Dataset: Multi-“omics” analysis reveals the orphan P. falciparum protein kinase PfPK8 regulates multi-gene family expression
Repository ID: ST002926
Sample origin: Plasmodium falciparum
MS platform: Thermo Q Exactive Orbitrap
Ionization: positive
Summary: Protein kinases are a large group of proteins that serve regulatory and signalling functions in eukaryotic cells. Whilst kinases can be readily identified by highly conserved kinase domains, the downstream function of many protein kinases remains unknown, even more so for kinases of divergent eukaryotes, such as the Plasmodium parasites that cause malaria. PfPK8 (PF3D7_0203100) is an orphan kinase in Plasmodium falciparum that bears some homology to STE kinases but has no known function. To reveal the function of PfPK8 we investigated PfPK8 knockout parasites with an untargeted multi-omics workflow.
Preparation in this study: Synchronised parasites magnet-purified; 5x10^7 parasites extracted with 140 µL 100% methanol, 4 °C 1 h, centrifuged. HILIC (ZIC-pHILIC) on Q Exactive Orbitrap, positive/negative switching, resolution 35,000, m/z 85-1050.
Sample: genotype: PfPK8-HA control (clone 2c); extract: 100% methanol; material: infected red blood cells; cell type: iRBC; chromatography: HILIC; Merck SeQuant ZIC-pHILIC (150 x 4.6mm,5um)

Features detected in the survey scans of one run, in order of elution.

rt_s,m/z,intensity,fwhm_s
324,627.577,2.6e5,11
324,312.326,2.6e5,9
325,690.505,7.5e5,13
325,349.766,6.3e5,4
325,250.119,3.2e5,10
325,340.260,7.9e5,6
325,223.063,5.1e5,9
325,701.559,5.1e5,10
325,689.558,5.1e5,7
326,662.570,1.1e6,43
326,832.584,7.1e5,8
326,87.287,7.1e5,18
326,223.097,6.9e5,6
326,268.191,6.9e5,6
326,1056.288,2.9e5,13
326,815.630,2.8e5,20
326,169.086,2.8e5,15
326,530.281,2.1e5,12
327,86.952,8.3e5,6
327,758.713,7.3e5,10
327,797.588,5.8e5,30
327,87.621,5.5e5,20
328,752.558,6.8e5,11
329,197.152,2.8e5,12
329,801.619,2.6e5,11
329,90.178,1.6e5,7
330,671.624,5.1e5,7
331,524.372,2.8e5,22
332,791.560,5.2e5,21
332,340.761,3.0e5,13
333,87.511,1.2e6,8
333,765.605,6.2e5,9
333,803.635,3.0e5,9
334,822.601,7.1e5,9
334,357.283,4.3e5,25
334,793.559,2.9e5,7
334,219.134,1.9e5,8
335,800.615,7.1e5,16
335,812.543,5.6e5,26
335,130.050,5.4e5,9
335,609.529,4.1e5,15
335,247.166,3.3e5,20
336,86.952,7.5e5,10
336,816.640,5.8e5,28
336,87.287,5.5e5,8
336,735.640,2.8e5,29
338,89.842,5.6e5,11
338,151.096,3.0e5,22
338,739.511,2.9e5,7
338,649.712,2.7e5,15
338,267.268,2.5e5,16
339,705.582,8.0e5,6
340,86.066,7.8e5,12
340,732.621,3.3e5,7
341,144.138,2.9e5,21
341,234.133,2.1e5,9
342,87.847,5.5e5,14
342,603.535,2.8e5,10
343,87.176,1.1e6,17
343,765.608,2.7e5,16
343,633.529,2.6e5,9
343,440.250,2.2e5,9
345,480.345,2.5e5,11
345,397.271,1.9e5,5
346,238.114,8.4e5,21
346,496.340,5.0e5,12
346,453.343,4.8e5,8
346,381.298,2.4e5,9
347,260.149,7.1e5,13
347,86.952,6.2e5,9
347,285.298,5.5e5,9
348,624.556,5.9e5,9
348,664.584,5.3e5,11
349,87.511,1.0e6,11
349,812.676,2.3e5,6
350,760.399,9.8e5,20
350,822.601,5.4e5,10
351,86.952,5.5e5,14
351,759.643,3.1e5,14
351,530.282,2.5e5,14
352,89.842,3.9e5,23
352,272.258,2.1e5,8
353,87.621,6.1e5,32
353,1056.292,4.1e5,7
353,434.243,2.6e5,7
353,161.096,2.2e5,10
354,401.342,3.3e5,16
356,384.187,7.3e5,24
357,214.090,4.9e5,9
357,429.373,4.7e5,9
357,815.631,4.7e5,15
357,89.954,1.7e5,29
358,215.139,8.2e5,23
358,195.123,7.8e5,44
358,86.066,7.4e5,9
358,777.615,7.2e5,16
358,130.966,4.5e5,7
358,761.663,3.3e5,15
358,453.344,2.7e5,24
358,220.118,2.7e5,12
358,735.641,2.6e5,7
358,759.501,2.6e5,12
358,172.169,2.3e5,9
358,350.316,1.8e5,16
359,761.734,7.7e5,21
359,343.161,5.5e5,5
359,179.107,4.8e5,6
359,87.287,4.6e5,12
359,383.330,1.9e5,14
361,627.575,5.1e5,13
361,735.504,2.5e5,14
361,197.152,2.2e5,39
362,793.555,3.3e5,6
362,898.782,2.1e5,7
362,349.265,1.4e5,7
363,250.188,4.0e5,6
363,812.674,2.9e5,10
363,609.528,1.9e5,23
363,381.298,1.9e5,5
363,232.154,1.7e5,10
364,615.568,2.0e5,9
365,104.070,4.4e5,12
365,90.409,2.1e5,10
366,151.096,7.0e5,5
366,146.081,5.4e5,11
366,764.531,3.5e5,16
367,663.573,4.6e5,10
368,760.771,8.8e5,18
368,87.847,4.0e5,15
368,797.588,3.4e5,12
369,735.641,2.1e5,22
369,530.282,1.9e5,18
369,848.769,1.9e5,8
369,272.258,1.4e5,9
370,688.588,4.8e5,13
370,678.508,1.8e5,11
370,675.541,1.8e5,10
370,587.544,1.6e5,10
370,642.596,8.3e5,27
370,440.250,6.5e5,39
370,87.621,6.2e5,17
370,86.066,5.8e5,17
370,1054.294,4.4e5,8
370,691.509,4.4e5,5
370,729.526,4.1e5,6
370,578.522,3.6e5,18
370,732.486,2.4e5,14
370,204.123,2.0e5,18
370,687.575,1.8e5,13
370,1056.287,1.7e5,8
372,615.404,3.8e5,6
372,220.118,3.8e5,6
372,340.259,3.3e5,10
372,87.287,2.5e5,16
372,401.341,2.2e5,21
372,793.558,3.4e5,26
372,765.608,3.0e5,9
372,822.601,2.8e5,6
372,896.766,1.9e5,4
372,480.345,1.8e5,6
372,130.159,1.2e5,7
373,603.535,4.3e5,6
373,643.602,2.6e5,23
374,168.123,3.6e5,10
374,875.790,3.5e5,7
374,86.178,3.0e5,4
374,340.293,1.8e5,9
374,130.966,1.8e5,7
374,362.217,1.5e5,13
376,760.400,6.0e5,7
376,752.559,6.0e5,53
376,801.618,2.8e5,16
376,130.086,1.6e5,10
378,280.263,3.8e5,14
378,90.409,2.9e5,9
378,604.537,1.6e5,16
379,759.501,1.5e5,6
379,739.510,1.5e5,19
379,265.180,1.3e5,17
380,213.098,3.4e5,7
380,735.504,1.5e5,31
381,87.400,1.1e6,7
381,577.518,7.9e5,9
381,648.628,4.9e5,22
381,1129.313,3.3e5,10
381,274.274,3.1e5,14
381,1204.327,2.9e5,32
381,496.340,2.8e5,10
381,86.178,2.6e5,17
381,86.952,2.1e5,12
381,204.123,1.5e5,4
382,90.409,3.1e5,9
382,262.165,3.0e5,7
382,1128.311,2.5e5,11
382,246.133,1.4e5,8
382,471.354,1.3e5,5
383,605.548,6.7e5,72
383,290.160,2.8e5,6
383,220.118,2.5e5,8
383,615.572,2.2e5,11
